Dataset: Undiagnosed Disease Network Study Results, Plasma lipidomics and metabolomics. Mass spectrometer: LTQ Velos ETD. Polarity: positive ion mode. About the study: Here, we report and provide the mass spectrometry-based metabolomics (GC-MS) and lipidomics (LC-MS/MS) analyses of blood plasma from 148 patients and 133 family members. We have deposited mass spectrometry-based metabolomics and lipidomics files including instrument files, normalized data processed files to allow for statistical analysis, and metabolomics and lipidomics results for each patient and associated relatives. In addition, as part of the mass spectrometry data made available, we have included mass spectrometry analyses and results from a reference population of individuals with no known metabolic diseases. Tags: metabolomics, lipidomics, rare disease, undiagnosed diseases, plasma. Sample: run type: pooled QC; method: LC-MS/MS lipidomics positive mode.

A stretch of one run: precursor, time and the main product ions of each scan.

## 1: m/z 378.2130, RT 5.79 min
| m/z | rel. int. |
|---|---|
| 99.0849 | 54 |
| 101.1181 | 30 |
| 113.0541 | 28 |
| 115.0563 | 46 |
| 123.1551 | 34 |
| 157.1990 | 27 |
| 248.2444 | 46 |
| 318.1102 | 25 |
| 360.2753 | 100 |
| 361.1645 | 73 |

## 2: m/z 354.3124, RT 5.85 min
| m/z | rel. int. |
|---|---|
| 109.1153 | 7 |
| 139.1473 | 8 |
| 175.2257 | 14 |
| 180.1804 | 7 |
| 295.0836 | 13 |
| 296.2168 | 22 |
| 308.3430 | 16 |
| 318.2775 | 19 |
| 336.3149 | 100 |
| 337.3554 | 52 |

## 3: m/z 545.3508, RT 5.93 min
| m/z | rel. int. |
|---|---|
| 123.0155 | 12 |
| 415.2809 | 25 |
| 471.3033 | 12 |
| 485.4986 | 17 |
| 487.3858 | 24 |
| 509.5271 | 17 |
| 510.3721 | 16 |
| 526.5887 | 30 |
| 527.5245 | 100 |
| 528.4002 | 28 |

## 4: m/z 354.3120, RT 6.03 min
| m/z | rel. int. |
|---|---|
| 126.1443 | 8 |
| 254.2321 | 9 |
| 294.2362 | 15 |
| 295.1013 | 8 |
| 296.2289 | 9 |
| 308.3670 | 23 |
| 309.2224 | 9 |
| 318.2267 | 15 |
| 336.3488 | 100 |
| 337.3072 | 41 |

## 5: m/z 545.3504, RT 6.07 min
| m/z | rel. int. |
|---|---|
| 184.0984 | 14 |
| 185.0259 | 14 |
| 186.0427 | 9 |
| 373.2105 | 10 |
| 415.2894 | 11 |
| 471.3414 | 10 |
| 485.2817 | 21 |
| 526.3611 | 85 |
| 527.3230 | 100 |
| 528.3505 | 41 |

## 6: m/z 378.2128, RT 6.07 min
| m/z | rel. int. |
|---|---|
| 97.1301 | 43 |
| 101.0495 | 23 |
| 111.1202 | 23 |
| 113.1041 | 44 |
| 116.0524 | 19 |
| 123.1435 | 20 |
| 157.1072 | 42 |
| 248.1816 | 37 |
| 360.2617 | 100 |
| 361.2888 | 62 |

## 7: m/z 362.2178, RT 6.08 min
| m/z | rel. int. |
|---|---|
| 99.1371 | 19 |
| 113.0558 | 16 |
| 115.1156 | 11 |
| 123.1417 | 8 |
| 157.1653 | 13 |
| 232.1948 | 8 |
| 302.2570 | 7 |
| 327.1760 | 12 |
| 344.2875 | 27 |
| 345.1864 | 100 |

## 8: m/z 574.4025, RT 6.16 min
| m/z | rel. int. |
|---|---|
| 309.3119 | 10 |
| 401.1658 | 15 |
| 444.2709 | 10 |
| 480.8336 | 11 |
| 497.3385 | 12 |
| 514.1801 | 17 |
| 539.2786 | 50 |
| 555.6823 | 17 |
| 556.5831 | 44 |
| 557.3389 | 100 |

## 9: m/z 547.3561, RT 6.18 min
| m/z | rel. int. |
|---|---|
| 417.3087 | 20 |
| 459.3470 | 10 |
| 487.3196 | 27 |
| 489.4391 | 12 |
| 501.4745 | 12 |
| 511.5060 | 13 |
| 512.3647 | 11 |
| 528.7111 | 20 |
| 529.4195 | 100 |
| 530.2976 | 81 |

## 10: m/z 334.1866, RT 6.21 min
| m/z | rel. int. |
|---|---|
| 101.1365 | 23 |
| 109.0919 | 15 |
| 113.0952 | 23 |
| 124.9301 | 17 |
| 157.0892 | 14 |
| 169.1046 | 34 |
| 171.0018 | 27 |
| 204.1449 | 14 |
| 316.3888 | 81 |
| 317.2676 | 100 |

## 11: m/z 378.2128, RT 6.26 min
| m/z | rel. int. |
|---|---|
| 97.0841 | 38 |
| 99.0568 | 60 |
| 101.0607 | 33 |
| 111.1133 | 27 |
| 115.0621 | 53 |
| 123.1401 | 30 |
| 141.0453 | 21 |
| 157.1513 | 35 |
| 360.3210 | 100 |
| 361.2025 | 62 |

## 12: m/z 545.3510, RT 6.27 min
| m/z | rel. int. |
|---|---|
| 184.1688 | 13 |
| 415.2494 | 13 |
| 457.3016 | 17 |
| 485.3831 | 17 |
| 487.4051 | 24 |
| 509.2557 | 15 |
| 510.3912 | 12 |
| 526.3651 | 11 |
| 527.3813 | 100 |
| 528.3649 | 49 |

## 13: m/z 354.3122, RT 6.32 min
| m/z | rel. int. |
|---|---|
| 103.1251 | 29 |
| 116.1028 | 30 |
| 175.0873 | 11 |
| 294.0163 | 21 |
| 295.1026 | 16 |
| 296.1752 | 14 |
| 308.3804 | 21 |
| 318.3323 | 16 |
| 336.2605 | 100 |
| 337.2901 | 42 |

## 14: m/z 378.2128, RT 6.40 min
| m/z | rel. int. |
|---|---|
| 97.0690 | 46 |
| 99.0610 | 59 |
| 111.0257 | 31 |
| 113.0482 | 40 |
| 123.1228 | 36 |
| 157.0879 | 38 |
| 248.2120 | 31 |
| 318.1299 | 27 |
| 360.2659 | 100 |
| 361.2267 | 92 |

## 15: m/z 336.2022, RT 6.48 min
| m/z | rel. int. |
|---|---|
| 99.1218 | 7 |
| 123.0843 | 11 |
| 222.2585 | 9 |
| 276.3048 | 9 |
| 278.2531 | 10 |
| 285.2928 | 8 |
| 290.3040 | 8 |
| 300.3440 | 6 |
| 318.2565 | 100 |
| 319.2656 | 38 |

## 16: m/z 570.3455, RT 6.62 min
| m/z | rel. int. |
|---|---|
| 184.0892 | 18 |
| 185.0650 | 5 |
| 551.3826 | 100 |
| 552.3398 | 33 |

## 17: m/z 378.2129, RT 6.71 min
| m/z | rel. int. |
|---|---|
| 97.0920 | 32 |
| 99.0928 | 33 |
| 101.0759 | 21 |
| 113.1260 | 25 |
| 115.0359 | 39 |
| 123.1660 | 20 |
| 141.0865 | 21 |
| 157.1465 | 37 |
| 360.2848 | 100 |
| 361.2600 | 41 |

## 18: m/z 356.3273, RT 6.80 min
| m/z | rel. int. |
|---|---|
| 181.1122 | 13 |
| 256.2165 | 13 |
| 268.2672 | 14 |
| 282.3377 | 20 |
| 296.1711 | 18 |
| 297.2509 | 16 |
| 320.2333 | 66 |
| 321.2651 | 23 |
| 338.2673 | 100 |
| 339.1859 | 79 |

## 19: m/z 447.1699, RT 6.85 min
| m/z | rel. int. |
|---|---|
| 272.2133 | 23 |
| 280.1307 | 16 |
| 318.2124 | 11 |
| 335.0533 | 18 |
| 336.1667 | 100 |
| 391.0484 | 34 |
| 392.0902 | 62 |
| 429.3687 | 17 |
| 430.3337 | 20 |
| 431.2372 | 25 |

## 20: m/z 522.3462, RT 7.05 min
| m/z | rel. int. |
|---|---|
| 184.0713 | 15 |
| 185.0259 | 6 |
| 186.0568 | 4 |
| 461.2007 | 8 |
| 486.4139 | 7 |
| 503.5282 | 4 |
| 504.3475 | 100 |
| 522.3461 | 21 |

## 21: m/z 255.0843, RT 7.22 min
| m/z | rel. int. |
|---|---|
| 123.0960 | 7 |
| 167.0942 | 10 |
| 191.1815 | 6 |
| 195.1140 | 56 |
| 197.1899 | 7 |
| 209.0623 | 24 |
| 212.9805 | 11 |
| 219.1780 | 21 |
| 236.2454 | 6 |
| 237.1259 | 100 |

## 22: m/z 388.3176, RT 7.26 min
| m/z | rel. int. |
|---|---|
| 123.1511 | 4 |
| 269.3225 | 5 |
| 283.0885 | 5 |
| 325.2325 | 4 |
| 353.1545 | 10 |
| 370.3703 | 26 |
| 371.1887 | 100 |

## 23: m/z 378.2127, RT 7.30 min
| m/z | rel. int. |
|---|---|
| 99.0762 | 40 |
| 111.1119 | 21 |
| 113.1340 | 25 |
| 115.1122 | 49 |
| 123.0951 | 23 |
| 157.0908 | 29 |
| 248.2206 | 23 |
| 343.2741 | 22 |
| 360.3246 | 100 |
| 361.1906 | 69 |

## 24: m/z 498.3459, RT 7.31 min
| m/z | rel. int. |
|---|---|
| 184.0779 | 84 |
| 185.0873 | 34 |
| 186.0881 | 20 |
| 478.3718 | 5 |
| 479.3825 | 41 |
| 480.3586 | 100 |

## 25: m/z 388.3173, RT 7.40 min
| m/z | rel. int. |
|---|---|
| 255.3217 | 4 |
| 269.2652 | 3 |
| 325.2233 | 5 |
| 328.0984 | 4 |
| 353.2173 | 11 |
| 370.2137 | 16 |
| 371.1823 | 100 |

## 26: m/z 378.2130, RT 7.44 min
| m/z | rel. int. |
|---|---|
| 96.9338 | 26 |
| 99.0837 | 44 |
| 101.0149 | 21 |
| 113.1038 | 18 |
| 115.1454 | 32 |
| 123.0965 | 19 |
| 157.1396 | 37 |
| 248.2536 | 19 |
| 360.2149 | 100 |
| 361.1465 | 85 |

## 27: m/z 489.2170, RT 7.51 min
| m/z | rel. int. |
|---|---|
| 377.1135 | 52 |
| 433.1501 | 100 |
| 471.3751 | 4 |

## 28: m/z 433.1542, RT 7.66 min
| m/z | rel. int. |
|---|---|
| 215.2203 | 10 |
| 223.0226 | 7 |
| 244.9914 | 9 |
| 271.2891 | 9 |
| 279.1181 | 28 |
| 321.0343 | 27 |
| 335.1920 | 72 |
| 377.0989 | 100 |
| 415.3576 | 14 |
| 416.3527 | 5 |

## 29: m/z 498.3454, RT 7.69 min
| m/z | rel. int. |
|---|---|
| 184.0700 | 23 |
| 185.0570 | 9 |
| 186.0424 | 5 |
| 478.3894 | 5 |
| 479.3796 | 36 |
| 480.3858 | 100 |

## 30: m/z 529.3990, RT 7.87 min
| m/z | rel. int. |
|---|---|
| 104.1069 | 38 |
| 105.1102 | 8 |
| 184.0736 | 100 |
| 185.0772 | 23 |
| 512.3931 | 11 |

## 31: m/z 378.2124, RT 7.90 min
| m/z | rel. int. |
|---|---|
| 97.0996 | 27 |
| 99.1113 | 31 |
| 101.0368 | 21 |
| 111.1429 | 20 |
| 113.0276 | 24 |
| 115.0694 | 28 |
| 157.0800 | 22 |
| 248.2037 | 21 |
| 360.2498 | 83 |
| 361.2106 | 100 |

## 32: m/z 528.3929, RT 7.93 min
| m/z | rel. int. |
|---|---|
| 184.0776 | 24 |
| 510.3668 | 100 |
| 511.3146 | 10 |

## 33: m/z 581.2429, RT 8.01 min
| m/z | rel. int. |
|---|---|
| 525.3716 | 100 |
| 526.1846 | 75 |

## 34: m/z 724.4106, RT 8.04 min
| m/z | rel. int. |
|---|---|
| 650.4906 | 22 |
| 663.3668 | 36 |
| 664.4737 | 28 |
| 665.3845 | 25 |
| 666.6295 | 33 |
| 675.5716 | 46 |
| 689.4550 | 39 |
| 706.5609 | 100 |
| 707.4754 | 39 |
| 716.1105 | 43 |

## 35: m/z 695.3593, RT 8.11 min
| m/z | rel. int. |
|---|---|
| 493.4577 | 35 |
| 523.3152 | 33 |
| 565.3836 | 31 |
| 607.3787 | 33 |
| 621.3693 | 40 |
| 634.7146 | 46 |
| 635.3862 | 52 |
| 637.4313 | 44 |
| 677.5386 | 100 |
| 678.5388 | 74 |

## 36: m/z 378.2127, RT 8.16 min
| m/z | rel. int. |
|---|---|
| 99.0720 | 46 |
| 111.1444 | 24 |
| 113.0488 | 35 |
| 123.0900 | 25 |
| 157.1390 | 39 |
| 319.3018 | 21 |
| 342.3740 | 25 |
| 343.2533 | 24 |
| 360.2904 | 100 |
| 361.1979 | 76 |

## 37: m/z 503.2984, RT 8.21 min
| m/z | rel. int. |
|---|---|
| 104.1069 | 51 |
| 105.1101 | 5 |
| 443.2535 | 100 |
| 444.2569 | 61 |
| 459.2489 | 14 |
| 460.2522 | 10 |
| 467.3898 | 8 |
| 485.3986 | 7 |

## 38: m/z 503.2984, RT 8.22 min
| m/z | rel. int. |
|---|---|
| 433.2408 | 8 |
| 441.2241 | 11 |
| 442.2635 | 12 |
| 443.2647 | 93 |
| 444.2524 | 58 |
| 445.2338 | 9 |
| 459.2321 | 10 |
| 467.3766 | 57 |
| 485.3593 | 100 |
| 486.2908 | 19 |

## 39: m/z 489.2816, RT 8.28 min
| m/z | rel. int. |
|---|---|
| 237.0442 | 12 |
| 359.2781 | 11 |
| 401.0929 | 22 |
| 429.3430 | 11 |
| 431.3304 | 10 |
| 453.3449 | 12 |
| 470.5414 | 15 |
| 471.4228 | 100 |
| 472.3009 | 24 |
| 480.8220 | 19 |

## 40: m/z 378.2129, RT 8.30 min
| m/z | rel. int. |
|---|---|
| 97.0647 | 6 |
| 99.0437 | 6 |
| 115.0754 | 4 |
| 123.0803 | 4 |
| 131.0702 | 3 |
| 318.2108 | 16 |
| 319.1946 | 100 |
| 336.2210 | 5 |
| 337.2058 | 7 |

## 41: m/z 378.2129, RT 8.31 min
| m/z | rel. int. |
|---|---|
| 97.1130 | 5 |
| 99.1304 | 8 |
| 113.0725 | 8 |
| 115.1465 | 8 |
| 157.0493 | 7 |
| 248.2298 | 6 |
| 318.1804 | 7 |
| 319.2063 | 100 |
| 360.3593 | 15 |
| 361.1202 | 13 |

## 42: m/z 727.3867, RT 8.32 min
| m/z | rel. int. |
|---|---|
| 123.0420 | 14 |
| 181.0850 | 6 |
| 195.1006 | 8 |
| 209.0790 | 8 |
| 235.1299 | 6 |
| 237.1096 | 9 |
| 369.1858 | 11 |
| 613.2698 | 33 |
| 669.3317 | 100 |
| 727.3865 | 40 |

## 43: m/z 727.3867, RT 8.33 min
| m/z | rel. int. |
|---|---|
| 597.4473 | 7 |
| 667.5245 | 5 |
| 669.3484 | 100 |
| 709.4722 | 10 |
| 710.5046 | 4 |

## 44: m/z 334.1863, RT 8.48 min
| m/z | rel. int. |
|---|---|
| 97.1222 | 19 |
| 115.0007 | 21 |
| 149.1011 | 15 |
| 167.1308 | 18 |
| 169.0371 | 22 |
| 171.2038 | 23 |
| 243.0827 | 18 |
| 299.2120 | 19 |
| 316.2722 | 30 |
| 317.1669 | 100 |

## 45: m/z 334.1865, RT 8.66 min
| m/z | rel. int. |
|---|---|
| 97.0683 | 44 |
| 101.1042 | 41 |
| 111.0901 | 23 |
| 113.0904 | 26 |
| 115.1164 | 30 |
| 169.0510 | 24 |
| 171.1718 | 32 |
| 299.1622 | 33 |
| 316.1882 | 75 |
| 317.1381 | 100 |

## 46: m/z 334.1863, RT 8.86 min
| m/z | rel. int. |
|---|---|
| 101.1375 | 29 |
| 113.0838 | 34 |
| 115.1149 | 18 |
| 157.0871 | 17 |
| 169.1184 | 28 |
| 171.0970 | 33 |
| 274.2769 | 18 |
| 299.2279 | 21 |
| 316.2408 | 58 |
| 317.2056 | 100 |

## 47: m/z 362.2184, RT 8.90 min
| m/z | rel. int. |
|---|---|
| 97.1192 | 16 |
| 99.1013 | 20 |
| 113.0122 | 14 |
| 157.1399 | 12 |
| 232.1833 | 7 |
| 302.2186 | 9 |
| 327.2485 | 9 |
| 344.3745 | 27 |
| 345.2026 | 100 |
| 362.2146 | 99 |

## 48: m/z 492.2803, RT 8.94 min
| m/z | rel. int. |
|---|---|
| 113.0419 | 8 |
| 123.0824 | 8 |
| 157.0264 | 8 |
| 362.1735 | 20 |
| 432.2312 | 20 |
| 457.2576 | 11 |
| 473.4235 | 29 |
| 474.3509 | 70 |
| 475.2043 | 49 |
| 492.2827 | 100 |

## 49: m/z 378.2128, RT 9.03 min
| m/z | rel. int. |
|---|---|
| 99.0738 | 75 |
| 111.0046 | 27 |
| 113.1307 | 37 |
| 115.1373 | 60 |
| 123.1287 | 34 |
| 141.1490 | 42 |
| 157.1055 | 39 |
| 248.1970 | 49 |
| 360.3016 | 100 |
| 361.2513 | 90 |

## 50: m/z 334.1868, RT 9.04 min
| m/z | rel. int. |
|---|---|
| 97.1174 | 27 |
| 99.1297 | 25 |
| 109.1001 | 20 |
| 113.0320 | 31 |
| 169.1302 | 32 |
| 171.1449 | 32 |
| 215.0712 | 20 |
| 299.1327 | 26 |
| 316.1817 | 55 |
| 317.1477 | 100 |

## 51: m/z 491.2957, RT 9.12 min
| m/z | rel. int. |
|---|---|
| 113.1379 | 14 |
| 123.1132 | 16 |
| 157.0093 | 16 |
| 362.2697 | 33 |
| 432.4108 | 20 |
| 457.3786 | 27 |
| 473.4719 | 29 |
| 474.3999 | 100 |
| 475.2775 | 74 |
| 483.5021 | 34 |

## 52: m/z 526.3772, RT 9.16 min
| m/z | rel. int. |
|---|---|
| 184.0667 | 31 |
| 185.0427 | 10 |
| 186.0755 | 4 |
| 506.7296 | 5 |
| 507.4565 | 100 |
| 508.4027 | 80 |

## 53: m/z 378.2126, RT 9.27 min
| m/z | rel. int. |
|---|---|
| 97.0567 | 35 |
| 99.0458 | 55 |
| 113.1095 | 34 |
| 115.0854 | 37 |
| 123.1548 | 23 |
| 141.1480 | 23 |
| 157.1317 | 30 |
| 248.1828 | 32 |
| 360.1937 | 100 |
| 361.2768 | 78 |

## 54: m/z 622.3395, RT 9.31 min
| m/z | rel. int. |
|---|---|
| 340.3300 | 6 |
| 481.4655 | 8 |
| 503.3622 | 8 |
| 506.3724 | 10 |
| 562.2888 | 100 |
| 563.2882 | 20 |
| 603.3656 | 7 |
| 604.4075 | 35 |
| 605.3461 | 16 |
| 613.6842 | 12 |

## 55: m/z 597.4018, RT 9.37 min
| m/z | rel. int. |
|---|---|
| 219.1451 | 100 |
| 524.0883 | 6 |
| 579.5958 | 17 |
| 580.3851 | 19 |

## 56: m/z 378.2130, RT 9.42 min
| m/z | rel. int. |
|---|---|
| 97.0611 | 37 |
| 99.1157 | 55 |
| 101.0579 | 30 |
| 113.1114 | 29 |
| 115.0943 | 30 |
| 157.0884 | 31 |
| 248.1578 | 33 |
| 318.1566 | 31 |
| 360.2030 | 100 |
| 361.1926 | 90 |

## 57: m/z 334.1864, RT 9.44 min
| m/z | rel. int. |
|---|---|
| 97.0837 | 40 |
| 99.0951 | 16 |
| 101.0366 | 25 |
| 114.9762 | 17 |
| 149.0840 | 22 |
| 157.1276 | 21 |
| 169.1151 | 21 |
| 171.1025 | 26 |
| 316.2729 | 56 |
| 317.1290 | 100 |

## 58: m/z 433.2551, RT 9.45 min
| m/z | rel. int. |
|---|---|
| 303.3329 | 5 |
| 373.3167 | 8 |
| 375.2020 | 6 |
| 387.4093 | 6 |
| 397.3070 | 9 |
| 398.3133 | 15 |
| 405.3724 | 6 |
| 414.3684 | 7 |
| 415.3715 | 100 |
| 416.3280 | 62 |

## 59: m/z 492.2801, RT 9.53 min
| m/z | rel. int. |
|---|---|
| 123.0621 | 18 |
| 157.0980 | 16 |
| 362.1125 | 29 |
| 432.3150 | 29 |
| 447.4020 | 11 |
| 457.1568 | 26 |
| 473.4866 | 37 |
| 474.4058 | 100 |
| 475.2998 | 64 |
| 483.5560 | 16 |

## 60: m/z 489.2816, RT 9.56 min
| m/z | rel. int. |
|---|---|
| 359.3477 | 8 |
| 401.2393 | 11 |
| 415.2739 | 8 |
| 429.1719 | 11 |
| 431.4232 | 12 |
| 445.4044 | 13 |
| 453.5081 | 15 |
| 471.3330 | 100 |
| 472.2688 | 27 |
| 480.8533 | 40 |
